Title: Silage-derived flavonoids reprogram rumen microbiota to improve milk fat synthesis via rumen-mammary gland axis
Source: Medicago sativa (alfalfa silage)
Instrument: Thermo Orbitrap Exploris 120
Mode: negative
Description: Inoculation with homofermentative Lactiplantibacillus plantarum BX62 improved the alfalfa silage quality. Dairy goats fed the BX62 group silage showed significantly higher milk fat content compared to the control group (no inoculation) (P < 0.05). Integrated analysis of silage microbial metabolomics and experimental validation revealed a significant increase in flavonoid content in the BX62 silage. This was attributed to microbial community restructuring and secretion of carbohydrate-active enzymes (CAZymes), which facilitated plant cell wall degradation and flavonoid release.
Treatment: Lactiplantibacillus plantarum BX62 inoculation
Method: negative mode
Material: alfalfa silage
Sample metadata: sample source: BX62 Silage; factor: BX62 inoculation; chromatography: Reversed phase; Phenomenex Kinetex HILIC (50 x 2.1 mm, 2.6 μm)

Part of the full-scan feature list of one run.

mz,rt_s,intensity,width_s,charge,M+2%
392.1734,194,5.1e6,3,1,-
343.1532,194,3.8e6,3,1,-
900.1748,194,2.9e6,5,2,-
316.1386,194,2.4e6,3,-,-
343.0807,194,2.2e6,3,-,-
975.1913,194,2.1e6,7,-,-
363.2379,194,2.0e6,4,-,-
132.0782,194,1.9e6,3,-,-
447.1639,194,1.8e6,3,1,-
787.2781,194,1.8e6,3,1,-
207.0653,194,1.6e6,3,-,-
973.6874,194,1.4e6,11,-,-
483.1394,194,1.2e6,5,-,-
306.1177,194,1.2e6,2,-,-
331.1385,194,1.1e6,7,-,-
356.1696,194,9.6e5,2,-,-
319.0842,194,7.8e6,7,1,-
496.1099,194,5.8e6,6,2,-
341.1013,194,5.4e6,3,1,-
294.1333,194,3.3e6,3,-,-
216.1231,194,3.2e6,3,-,-
549.1959,194,2.4e6,3,-,-
619.1641,194,2.1e6,2,-,-
787.2058,194,2.0e6,5,-,-
321.1175,194,1.9e6,6,-,-
493.1492,194,1.7e6,2,-,-
672.1487,194,1.5e6,2,2,-
827.6655,194,1.4e6,3,-,-
265.0469,194,1.3e6,2,-,-
91.9084,194,1.3e6,4,-,-
604.3017,194,1.2e6,2,-,-
347.1698,194,1.2e6,6,-,-
549.0869,194,1.2e6,3,-,-
766.1890,194,1.1e6,5,-,-
71.2460,194,1.1e6,3,-,-
510.0987,194,1.0e6,15,-,-
279.0989,194,1.0e6,2,-,-
275.1851,195,6.1e6,7,1,-
269.0442,195,5.0e6,7,-,-
225.1122,195,4.1e6,7,-,-
